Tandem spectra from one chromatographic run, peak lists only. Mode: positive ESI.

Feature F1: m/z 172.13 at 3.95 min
[71.8828,2]; [83.9591,1]; [90.0939,3]; [97.9961,4]; [108.0106,1]; [112.0270,6]; [112.9574,2]; [115.9761,1]; [126.0147,12]; [127.1046,2]
[127.8607,9]; [129.9341,3]; [137.0442,1]; [139.8578,20]; [143.9814,4]; [153.8785,100]; [154.9408,12]; [163.1959,3]

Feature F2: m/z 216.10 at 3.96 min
[80.9319,4]; [100.0091,5]; [121.8854,9]; [126.0434,5]; [131.8279,4]; [133.9981,13]; [135.0466,4]; [145.9462,5]; [147.8776,5]; [152.0338,7]
[156.0152,9]; [156.9293,33]; [158.0409,5]; [159.9125,4]; [167.9934,6]; [170.0677,15]; [171.0684,5]; [172.0493,12]; [173.0473,9]; [173.9057,28]
[180.0094,6]; [181.0173,4]; [184.0006,6]; [186.9715,3]; [187.9635,27]; [197.9832,100]; [198.9964,28]; [200.9295,11]

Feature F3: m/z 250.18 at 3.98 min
[91.0104,3]; [118.9458,25]; [129.9587,8]; [136.9955,3]; [150.0357,7]; [150.9344,3]; [157.9630,8]; [162.0579,5]; [162.9789,4]; [163.8855,5]
[164.9693,10]; [175.9701,5]; [178.0160,5]; [180.0161,7]; [188.0243,4]; [190.0693,9]; [191.9706,5]; [193.9844,5]; [203.9172,23]; [204.8927,7]
[206.0802,7]; [206.9144,4]; [208.0011,8]; [214.0386,5]; [218.0041,6]; [222.0478,11]; [232.0050,100]; [233.0141,12]

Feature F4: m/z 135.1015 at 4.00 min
[59.0020,25]; [70.9692,13]; [72.9167,5]; [88.9822,53]; [93.0000,5]; [116.8435,100]

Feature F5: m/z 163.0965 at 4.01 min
[70.0464,3]; [83.0571,10]; [88.9503,2]; [91.0517,2]; [93.0096,3]; [95.0644,3]; [102.9360,6]; [105.1120,7]; [105.9530,3]; [108.9052,8]
[110.0385,2]; [119.0110,29]; [119.9622,5]; [121.0143,5]; [121.9684,2]; [123.0854,44]; [124.0320,100]; [132.9642,14]; [134.0819,21]; [135.0269,3]
[137.0148,44]; [137.8333,1]; [146.1214,3]; [146.9827,59]; [148.0037,22]; [149.9527,14]

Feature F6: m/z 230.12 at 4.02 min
[73.9652,4]; [93.1294,3]; [96.9385,2]; [105.0457,8]; [108.0232,3]; [122.9308,2]; [133.9700,3]; [136.8917,4]; [147.9081,4]; [155.9698,14]
[160.1702,4]; [169.9324,14]; [171.1031,3]; [173.9100,22]; [184.0189,10]; [185.0096,6]; [185.9779,8]; [186.9516,7]; [187.9995,9]; [194.1236,9]
[194.9801,19]; [197.8648,8]; [200.2303,3]; [201.0931,4]; [201.9677,13]; [211.9500,100]; [212.9291,96]; [215.0385,6]

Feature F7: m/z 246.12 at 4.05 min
[87.8710,4]; [95.9815,100]; [96.9796,44]; [105.9265,2]; [149.9116,1]; [160.0154,9]; [163.9079,1]; [166.1880,1]; [173.7924,3]; [175.9527,1]
[177.9790,2]; [185.9774,3]; [186.9473,3]; [187.9461,2]; [189.9083,1]; [200.0056,4]; [200.9063,2]; [202.0468,3]; [202.8898,2]; [203.9214,21]
[210.9560,1]; [213.9682,4]; [214.9706,1]; [217.9796,14]; [227.9816,89]; [228.9965,5]; [230.9219,3]

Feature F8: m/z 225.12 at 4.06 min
[107.0486,1]; [112.8576,1]; [125.9975,2]; [139.0464,1]; [140.0244,3]; [142.9669,100]; [146.9993,2]; [148.9061,1]; [153.0424,4]; [155.0448,3]
[160.9371,7]; [163.0695,2]; [163.8574,4]; [165.0398,3]; [166.9178,1]; [176.8645,2]; [178.9520,4]; [181.0039,2]; [181.9850,1]; [182.9431,2]
[188.9558,4]; [192.9432,5]; [197.0537,3]; [206.9730,63]; [207.8754,25]

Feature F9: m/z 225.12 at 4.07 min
[93.1192,3]; [105.0694,5]; [119.0853,4]; [123.0795,4]; [128.0395,13]; [134.0590,7]; [141.0471,4]; [143.0634,100]; [148.0390,4]; [149.1130,4]
[162.0541,14]; [164.0706,14]; [168.1231,3]; [188.9828,4]; [197.8978,4]; [197.9132,3]

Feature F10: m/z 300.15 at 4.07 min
[149.9070,10]; [200.2286,5]; [203.0267,3]; [205.0336,3]; [211.0019,4]; [214.8995,4]; [220.0312,7]; [224.1251,3]; [226.0169,7]; [227.0806,9]
[227.9897,5]; [234.0887,6]; [240.0363,5]; [241.1661,4]; [241.9741,5]; [251.0699,3]; [254.0024,27]; [255.0442,4]; [256.0415,11]; [257.9117,6]
[263.8843,10]; [267.9913,8]; [268.8560,3]; [272.0751,8]; [280.0718,4]; [281.9886,100]; [283.0666,26]; [284.9890,10]

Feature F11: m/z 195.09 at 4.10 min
[81.8723,5]; [88.9834,10]; [91.9141,2]; [106.0499,2]; [107.0018,8]; [108.0633,1]; [110.0305,10]; [110.9620,2]; [121.8943,2]; [122.9411,8]
[132.8669,14]; [134.0523,2]; [135.0015,11]; [136.9718,3]; [137.9012,100]; [139.0228,9]; [148.8900,16]; [149.9973,4]; [151.0041,26]; [151.9712,9]
[152.9279,12]; [158.9441,2]; [163.1674,6]; [164.9489,2]; [166.1680,4]; [167.0658,14]; [176.8909,53]; [179.8899,10]

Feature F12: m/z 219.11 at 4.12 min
[108.9874,2]; [130.0254,3]; [136.8306,6]; [144.8697,2]; [147.0440,5]; [147.8444,3]; [149.0643,2]; [152.9118,2]; [155.0060,6]; [158.9561,11]
[159.9150,10]; [161.0256,8]; [161.9541,8]; [162.9759,7]; [172.9295,19]; [173.9892,5]; [174.9535,18]; [175.9519,6]; [177.0782,17]; [186.9938,11]
[187.9823,4]; [189.0164,8]; [190.1537,2]; [191.0423,23]; [200.9277,100]; [201.9646,31]; [203.0793,21]; [204.2553,3]

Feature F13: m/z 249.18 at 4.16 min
[147.0716,2]; [148.9780,5]; [150.9918,2]; [163.0289,5]; [163.9144,2]; [167.0747,4]; [168.9387,2]; [175.1200,2]; [176.9464,2]; [184.8696,3]
[187.0508,3]; [188.9945,5]; [190.8633,2]; [192.0448,2]; [193.0788,6]; [203.0049,30]; [203.9658,5]; [205.0415,5]; [206.8016,5]; [212.9421,3]
[214.0694,8]; [215.8864,5]; [216.8795,4]; [218.9306,3]; [220.9548,6]; [231.0105,100]; [232.0092,8]; [234.1549,17]

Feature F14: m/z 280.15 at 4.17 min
[148.9386,4]; [154.9636,4]; [165.9510,7]; [177.9396,4]; [179.9579,3]; [190.0201,6]; [192.0442,12]; [194.0254,5]; [204.0013,5]; [206.0134,3]
[208.0340,11]; [209.0053,3]; [216.0598,6]; [218.0733,9]; [220.1251,8]; [221.0437,3]; [222.0799,3]; [224.0012,3]; [234.0207,17]; [235.0880,5]
[235.9949,5]; [237.0097,3]; [237.9878,4]; [243.9076,9]; [247.9593,17]; [252.0104,8]; [261.9768,100]; [263.1019,12]

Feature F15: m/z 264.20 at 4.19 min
[90.8673,32]; [134.8850,25]; [149.9172,3]; [164.0020,3]; [166.0513,1]; [171.9814,100]; [174.8695,4]; [177.0151,2]; [188.0941,1]; [192.0115,2]
[194.0729,2]; [202.0739,2]; [204.1219,6]; [206.0340,2]; [207.1176,2]; [207.9765,2]; [218.0280,10]; [219.0376,5]; [220.0143,6]; [220.9861,3]
[221.9973,3]; [227.9980,2]; [229.0746,2]; [232.0116,2]; [236.0681,5]; [245.9765,50]; [247.0208,8]; [249.1174,4]

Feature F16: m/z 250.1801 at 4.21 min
[90.8891,11]; [122.0162,3]; [129.0009,7]; [130.9931,3]; [134.0278,4]; [150.0336,4]; [158.0493,3]; [160.8997,14]; [161.9354,6]; [163.1196,3]
[164.9639,3]; [175.9295,4]; [177.9500,3]; [179.8897,7]; [188.0667,5]; [189.9367,5]; [194.0420,5]; [203.9550,20]; [206.0206,8]; [206.8902,3]
[207.9076,5]; [213.9773,3]; [218.0403,7]; [220.0630,4]; [222.0380,7]; [232.0065,100]; [233.0408,9]; [234.8772,8]

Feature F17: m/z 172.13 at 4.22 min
[73.9028,4]; [85.0720,2]; [88.8993,4]; [89.9812,3]; [98.9947,6]; [108.0113,1]; [111.1247,1]; [111.8902,4]; [112.9173,1]; [113.9418,6]
[115.9450,1]; [125.9657,23]; [127.0646,2]; [128.0222,13]; [130.0313,4]; [135.9016,2]; [139.1451,3]; [139.9083,12]; [143.8432,3]; [153.9359,100]
[154.8085,16]; [156.9991,2]

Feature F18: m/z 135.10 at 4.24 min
[59.0451,12]; [73.0323,21]; [90.0000,5]; [90.9167,4]; [106.9050,100]; [116.9418,75]; [118.9571,20]

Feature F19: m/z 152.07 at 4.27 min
[92.0383,2]; [96.0188,3]; [105.9753,5]; [107.9420,6]; [109.0311,1]; [109.8597,5]; [111.0315,1]; [124.0887,11]; [133.9624,15]; [134.9091,100]
[141.9743,2]

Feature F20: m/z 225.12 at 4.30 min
[110.8628,2]; [122.9692,3]; [125.1536,2]; [134.9834,2]; [140.1176,4]; [143.0182,2]; [146.9507,4]; [149.0811,2]; [151.1095,2]; [153.0516,4]
[154.9931,2]; [161.0681,2]; [162.9692,3]; [163.9698,3]; [165.0822,7]; [166.9179,3]; [168.0325,1]; [179.0335,16]; [181.0387,18]; [181.9036,2]
[183.0409,6]; [189.0156,12]; [193.0587,7]; [194.9991,1]; [196.9635,10]; [206.9464,100]; [208.0698,6]; [209.9868,4]

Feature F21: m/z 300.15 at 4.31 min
[150.9658,2]; [186.0696,2]; [208.0512,1]; [210.9734,6]; [213.9921,2]; [215.1326,2]; [218.1878,3]; [222.1756,1]; [224.9642,1]; [226.0530,3]
[226.9295,100]; [228.0472,2]; [236.1306,2]; [240.1303,4]; [241.0074,3]; [242.0579,4]; [252.1535,2]; [254.0125,16]; [255.0152,2]; [255.9786,8]
[257.9969,3]; [263.9935,8]; [265.0469,3]; [268.2212,2]; [272.0258,7]; [282.0163,90]; [282.9680,20]; [285.0522,3]

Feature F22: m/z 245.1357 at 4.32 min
[89.9304,1]; [96.0697,2]; [122.0562,2]; [160.0186,5]; [163.8723,2]; [174.8603,2]; [175.9846,2]; [185.9791,2]; [187.0116,1]; [187.9909,1]
[189.9668,2]; [200.0238,9]; [201.1006,3]; [201.9701,4]; [203.1529,2]; [204.0547,16]; [217.1232,1]; [217.9594,13]; [227.9429,100]; [229.0290,5]
[230.9222,4]

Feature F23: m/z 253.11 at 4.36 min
[139.0168,3]; [149.0509,3]; [152.0331,2]; [152.9705,25]; [163.9970,3]; [164.9032,2]; [171.0156,5]; [174.9910,3]; [179.0162,4]; [181.0346,2]
[189.0044,3]; [189.9354,2]; [191.0968,3]; [192.9101,7]; [196.9637,6]; [204.9192,2]; [206.9799,32]; [208.0578,5]; [209.0566,10]; [210.0800,3]
[210.9979,5]; [217.0036,7]; [218.0364,2]; [220.9736,5]; [222.9431,2]; [225.0275,15]; [234.9462,100]; [236.0375,8]

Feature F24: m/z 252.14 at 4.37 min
[120.9812,2]; [149.0243,20]; [162.9764,2]; [164.0409,2]; [165.0445,2]; [165.9368,3]; [171.9147,2]; [176.9422,3]; [178.0600,3]; [182.0553,3]
[188.9711,2]; [190.1289,3]; [191.0832,3]; [191.9773,7]; [193.1319,2]; [194.9601,4]; [196.0005,3]; [205.9689,22]; [206.9401,3]; [208.0020,11]
[209.0910,2]; [209.8474,3]; [215.9879,5]; [217.0609,3]; [220.0337,3]; [223.9795,6]; [234.0521,100]; [234.9205,52]

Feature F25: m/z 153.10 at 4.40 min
[71.0549,9]; [78.9608,3]; [83.9047,13]; [92.9201,29]; [93.9330,10]; [94.9384,22]; [96.0303,28]; [106.9799,17]; [109.0740,25]; [109.8624,3]
[110.9182,32]; [120.9659,10]; [124.9542,82]; [134.9743,100]; [135.8860,10]; [138.1134,3]

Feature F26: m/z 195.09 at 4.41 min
[78.9401,4]; [88.9526,8]; [92.0950,3]; [104.9483,11]; [106.9292,2]; [110.0125,3]; [119.0200,2]; [120.9856,4]; [123.0487,5]; [123.8698,2]
[124.9624,2]; [132.9327,9]; [134.8700,11]; [135.8509,4]; [137.8563,58]; [138.9154,10]; [148.9124,20]; [150.9361,7]; [152.0941,3]; [153.0184,14]
[158.9496,4]; [162.9507,7]; [165.1708,2]; [166.9659,37]; [167.9362,3]; [176.9108,100]; [177.8452,6]; [180.0724,3]

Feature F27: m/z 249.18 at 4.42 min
[100.9762,2]; [134.9142,3]; [148.9612,3]; [161.0919,4]; [163.9484,42]; [167.0450,8]; [174.9506,3]; [178.0322,3]; [184.9494,5]; [187.0271,4]
[188.0161,2]; [189.0024,12]; [190.0075,3]; [191.0263,3]; [192.0236,89]; [192.9264,4]; [202.9433,15]; [203.9780,6]; [204.9805,13]; [206.0909,5]
[206.9597,5]; [212.8580,4]; [213.9721,10]; [217.0231,5]; [219.0755,3]; [221.0004,17]; [230.9833,100]; [231.9771,22]

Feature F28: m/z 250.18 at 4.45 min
[100.9818,9]; [119.0159,8]; [149.9267,100]; [150.9214,3]; [156.0333,2]; [161.0547,2]; [162.1216,2]; [162.8054,2]; [164.0182,3]; [164.9727,5]
[177.0168,2]; [178.0550,2]; [185.9773,2]; [187.1348,2]; [187.9525,2]; [189.9970,6]; [191.9818,5]; [192.9951,10]; [203.9442,20]; [205.9301,3]
[207.9703,5]; [214.0770,5]; [218.0281,4]; [218.9824,3]; [222.0867,10]; [231.9564,68]; [232.9918,9]; [235.0027,3]

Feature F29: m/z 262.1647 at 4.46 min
[90.9643,3]; [117.0952,3]; [118.9090,22]; [134.9903,4]; [143.9847,14]; [149.9319,4]; [163.8921,4]; [172.0292,6]; [174.8246,12]; [176.9286,3]
[178.0654,4]; [188.0680,5]; [194.0370,4]; [200.0428,3]; [204.0535,18]; [218.0624,16]; [219.0424,5]; [220.0281,6]; [220.9197,4]; [222.0255,18]
[225.9568,6]; [227.9691,10]; [232.0244,5]; [233.0947,3]; [236.0160,7]; [245.9531,100]; [246.9221,21]; [248.8635,3]

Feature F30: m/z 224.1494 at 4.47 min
[100.0062,15]; [111.9005,3]; [125.9973,4]; [126.9100,7]; [133.9008,7]; [134.9079,52]; [137.0901,2]; [141.9437,2]; [148.0157,2]; [152.0690,2]
[157.9108,2]; [162.0164,5]; [163.9101,7]; [166.0326,12]; [168.0322,3]; [169.9256,24]; [179.9319,12]; [180.9477,18]; [181.8283,5]; [183.1016,4]
[183.9826,26]; [189.9745,7]; [193.9549,7]; [195.9703,6]; [198.0911,11]; [207.9397,100]; [209.0183,15]; [211.0785,5]

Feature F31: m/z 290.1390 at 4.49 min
[119.8777,1]; [124.0312,1]; [149.9483,3]; [150.9852,3]; [167.9518,76]; [168.9937,100]; [229.0987,1]; [244.9866,3]; [258.9502,1]; [263.0963,1]
[273.0467,27]; [274.0151,2]

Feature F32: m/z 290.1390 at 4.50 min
[51.9057,1]; [105.0332,6]; [106.0364,4]; [112.1419,1]; [124.1117,2]; [125.1149,1]; [150.0910,2]; [151.0945,3]; [168.1017,76]; [169.1052,100]
[265.2656,1]; [273.1317,10]; [273.1627,1]

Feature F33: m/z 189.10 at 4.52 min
[57.9400,4]; [100.9389,4]; [110.9489,5]; [116.8461,4]; [118.1189,9]; [118.8348,7]; [119.8606,15]; [124.9787,3]; [127.0474,6]; [128.8972,5]
[129.9724,16]; [130.9248,45]; [132.0183,14]; [133.0703,9]; [142.8739,11]; [144.0259,46]; [144.9572,16]; [145.9066,61]; [146.9358,52]; [147.9921,11]
[156.1249,5]; [156.9562,22]; [159.0220,4]; [160.0842,8]; [160.9545,80]; [170.9560,100]; [171.9439,38]; [174.0757,26]

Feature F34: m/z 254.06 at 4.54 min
[91.8788,5]; [107.8554,13]; [126.9272,6]; [128.9696,3]; [141.0123,5]; [145.9174,12]; [146.8963,56]; [147.9444,14]; [155.8560,100]; [159.9292,15]
[175.9340,4]; [187.9258,92]; [189.9125,33]; [193.9206,37]; [195.0926,3]; [197.0169,3]; [197.9630,7]; [208.0338,5]; [208.9976,3]; [209.9653,3]
[210.9885,7]; [211.9361,2]; [217.9482,6]; [218.9663,3]; [221.9953,5]; [225.9949,3]; [235.9365,84]; [236.9658,20]

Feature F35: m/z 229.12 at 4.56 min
[92.0556,8]; [132.9650,20]; [135.0499,4]; [136.8695,5]; [145.0457,5]; [146.9615,9]; [149.0347,1]; [151.0293,3]; [155.9948,1]; [156.9173,100]
[164.9626,10]; [167.8975,1]; [168.8939,5]; [173.0421,5]; [180.9994,3]; [183.0262,14]; [185.0519,6]; [185.9427,2]; [186.8683,21]; [188.1284,2]
[192.9584,6]; [197.0123,5]; [198.0059,1]; [200.1599,1]; [200.9369,19]; [210.9551,61]; [211.9428,9]; [214.0791,3]

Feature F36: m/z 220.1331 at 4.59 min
[71.8775,3]; [83.8917,90]; [90.9507,28]; [120.0242,4]; [122.8790,2]; [127.9567,7]; [130.8961,2]; [132.9388,82]; [135.1012,25]; [135.9426,3]
[136.9337,5]; [145.8266,4]; [147.0660,4]; [147.8971,3]; [160.0371,11]; [163.9694,14]; [174.0923,17]; [174.9561,5]; [176.0646,34]; [177.0081,8]
[177.9952,19]; [184.9662,6]; [187.8203,4]; [189.9741,3]; [192.0511,22]; [201.9655,100]; [202.9927,26]; [205.1490,4]

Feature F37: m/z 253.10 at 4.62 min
[135.9854,2]; [152.0315,2]; [161.0500,1]; [167.0400,1]; [171.0529,1]; [179.0397,2]; [188.9326,3]; [192.9846,3]; [195.0481,3]; [195.9942,8]
[196.9853,3]; [205.0204,1]; [207.0090,7]; [207.9492,6]; [209.0643,3]; [209.9520,41]; [210.9867,2]; [216.9473,5]; [221.1270,2]; [225.0078,4]
[234.9375,100]; [235.9567,14]

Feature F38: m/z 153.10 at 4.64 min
[69.0440,4]; [70.9170,8]; [80.9975,4]; [82.9543,2]; [83.8764,9]; [92.9820,17]; [93.9684,1]; [94.9913,6]; [95.8653,3]; [104.8640,1]
[107.0786,10]; [108.9688,12]; [110.9600,16]; [124.8674,100]; [134.9604,88]; [136.0183,35]; [137.9678,1]

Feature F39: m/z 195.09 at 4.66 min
[69.0413,1]; [88.9866,5]; [94.9185,3]; [97.9868,1]; [107.0067,2]; [110.0599,3]; [111.1241,1]; [120.9910,5]; [124.1217,1]; [124.9647,2]
[131.0739,2]; [132.9772,6]; [134.9193,24]; [137.0173,3]; [137.9564,45]; [138.9846,8]; [148.9121,32]; [151.0176,16]; [151.9203,1]; [153.0608,11]
[159.0544,2]; [163.0824,4]; [165.0107,5]; [166.9909,17]; [168.0718,2]; [176.9108,100]; [177.9523,3]; [179.9135,3]

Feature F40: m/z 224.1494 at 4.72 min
[111.0882,2]; [132.9448,2]; [139.9379,3]; [143.9759,2]; [151.9487,4]; [154.0330,2]; [156.1164,2]; [161.8433,2]; [164.0978,3]; [164.9530,4]
[165.9376,8]; [167.9634,7]; [169.9620,20]; [177.9852,5]; [179.9541,16]; [181.0249,3]; [182.0157,10]; [182.9858,4]; [183.9640,20]; [190.1210,4]
[190.9135,3]; [193.8005,6]; [195.9520,7]; [196.9490,16]; [197.9804,10]; [207.9922,100]; [208.9569,17]; [210.9713,54]

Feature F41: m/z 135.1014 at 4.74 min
[76.8992,21]; [89.0833,6]; [90.0420,9]; [93.0794,40]; [95.0833,7]; [106.9155,100]

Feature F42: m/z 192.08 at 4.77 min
[72.9548,1]; [74.0182,1]; [91.8758,7]; [92.8992,1]; [98.0714,2]; [103.8517,1]; [116.0231,4]; [117.9964,3]; [119.8853,39]; [121.9870,7]
[131.8501,3]; [134.0115,2]; [135.0079,1]; [135.9754,5]; [141.9409,1]; [145.9138,72]; [146.9809,3]; [147.9711,3]; [149.0619,2]; [149.9896,7]
[155.9467,12]; [157.0992,2]; [159.9926,3]; [163.0698,1]; [164.0161,19]; [173.9817,100]; [174.9139,10]; [177.0120,4]

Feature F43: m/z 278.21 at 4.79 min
[90.9805,6]; [111.9846,6]; [116.9290,8]; [118.9190,92]; [149.0123,4]; [157.9853,70]; [159.9357,7]; [171.9102,9]; [176.9529,7]; [179.9912,4]
[202.0872,4]; [204.0257,5]; [205.9951,4]; [209.9311,6]; [217.9219,10]; [218.9094,4]; [220.2222,6]; [230.1121,4]; [231.9875,30]; [233.1538,4]
[234.0731,7]; [235.9309,8]; [241.9833,5]; [242.9642,3]; [246.0669,6]; [249.9904,11]; [259.9453,100]; [261.1391,14]

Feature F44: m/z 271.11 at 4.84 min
[137.1683,2]; [178.9373,2]; [182.0198,2]; [188.9117,2]; [193.0862,2]; [195.0131,2]; [195.9527,5]; [196.9705,3]; [198.0884,2]; [199.0859,2]
[200.9738,2]; [203.1188,2]; [206.9768,5]; [209.9682,3]; [211.0249,4]; [212.0203,2]; [213.0651,2]; [225.0566,11]; [226.0318,2]; [227.0152,3]
[227.9441,3]; [229.0229,3]; [234.9089,12]; [235.9406,3]; [238.9846,4]; [243.0627,6]; [252.9784,100]; [253.9236,18]

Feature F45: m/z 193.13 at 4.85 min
[58.9170,8]; [80.8862,2]; [88.8957,8]; [97.0049,2]; [105.0227,2]; [106.8900,9]; [111.0497,4]; [116.9010,24]; [120.0016,4]; [123.0155,4]
[131.0147,6]; [132.8746,36]; [134.1115,3]; [136.8257,8]; [146.9678,32]; [147.8716,3]; [149.0057,10]; [150.9715,16]; [156.9299,4]; [160.8888,71]
[161.9381,3]; [162.8839,4]; [163.8991,3]; [164.9628,51]; [174.9299,100]; [175.8895,48]; [178.0354,7]; [179.8983,2]

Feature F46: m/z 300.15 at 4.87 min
[123.0445,2]; [150.0682,2]; [167.9544,2]; [187.9618,4]; [200.0978,5]; [210.9504,4]; [214.0150,3]; [218.9132,4]; [226.9504,2]; [228.1582,2]
[238.1433,3]; [239.0410,9]; [239.9615,4]; [241.0152,2]; [242.0189,4]; [246.1453,3]; [254.0724,13]; [255.0438,3]; [256.0570,8]; [258.0339,4]
[264.0703,14]; [264.9581,3]; [268.0052,3]; [271.0159,2]; [272.0143,6]; [282.0564,100]; [282.9771,9]; [285.1181,4]

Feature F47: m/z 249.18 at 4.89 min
[109.1418,4]; [134.9253,6]; [149.0204,7]; [150.9282,4]; [164.0281,12]; [164.9213,3]; [166.9392,3]; [170.9594,6]; [177.1085,5]; [178.0155,18]
[184.9591,3]; [187.0797,7]; [188.9893,10]; [191.1341,7]; [192.0426,4]; [193.1591,4]; [200.8784,3]; [203.0402,32]; [203.9637,4]; [205.1042,16]
[205.9778,9]; [206.9558,7]; [212.9997,5]; [216.9220,11]; [221.1628,16]; [230.9498,100]; [231.9747,16]; [234.1150,6]

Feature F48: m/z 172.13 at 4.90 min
[57.9555,4]; [59.9902,2]; [71.9190,2]; [72.9240,3]; [88.9600,9]; [92.9209,2]; [95.9052,2]; [98.0435,3]; [100.0042,8]; [109.0857,2]
[111.0360,2]; [111.9040,6]; [113.0724,3]; [113.9976,4]; [116.0252,4]; [124.9137,4]; [125.8791,24]; [126.9498,4]; [127.9470,26]; [129.0536,1]
[129.9547,5]; [135.9671,4]; [137.0076,4]; [139.8813,42]; [144.0756,10]; [153.9332,100]; [154.9297,35]; [157.0754,4]

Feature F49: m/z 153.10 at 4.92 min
[80.9820,4]; [82.9714,5]; [83.9370,7]; [93.0003,16]; [95.0368,1]; [106.9994,10]; [108.8528,5]; [110.0835,4]; [110.9356,9]; [121.0456,2]
[123.9752,2]; [124.9985,100]; [134.8469,54]; [135.9386,10]; [137.8941,5]

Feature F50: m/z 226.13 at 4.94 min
[99.9624,2]; [124.0115,2]; [127.0460,1]; [141.9126,3]; [152.0320,2]; [153.9634,2]; [155.8684,2]; [164.1064,1]; [165.8916,3]; [167.0926,2]
[168.0778,2]; [169.1328,1]; [170.0267,15]; [177.9899,1]; [180.0466,6]; [182.0900,5]; [183.0353,2]; [183.9555,13]; [190.1522,2]; [193.9934,8]
[196.0212,3]; [196.9914,4]; [197.9986,4]; [198.9779,2]; [207.9263,100]; [208.9639,8]; [209.9750,3]; [211.0199,35]

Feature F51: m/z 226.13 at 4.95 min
[61.8884,2]; [100.8914,2]; [103.9614,2]; [120.0797,2]; [122.1559,2]; [123.9424,2]; [128.9387,2]; [138.0547,3]; [145.1623,2]; [156.1674,2]
[162.0548,16]; [170.1039,4]; [172.1144,1]; [180.1016,7]; [183.0905,3]; [190.0494,5]; [190.1582,2]; [196.0887,2]; [197.0965,3]; [211.1104,31]
[226.1337,100]

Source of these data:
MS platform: LTQ Orbitrap XL
Preparation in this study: LC-HRMS/MS on LTQ Orbitrap XL, positive electrospray ionization mode.
Study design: Non-target screening of polar organic contaminants in Swiss wastewater effluent using high resolution MS/MS.
Material: wastewater effluent
Method: positive mode, LTQ Orbitrap XL
Dataset: Characterising Swiss Wastewater with HR-MS/MS 2014
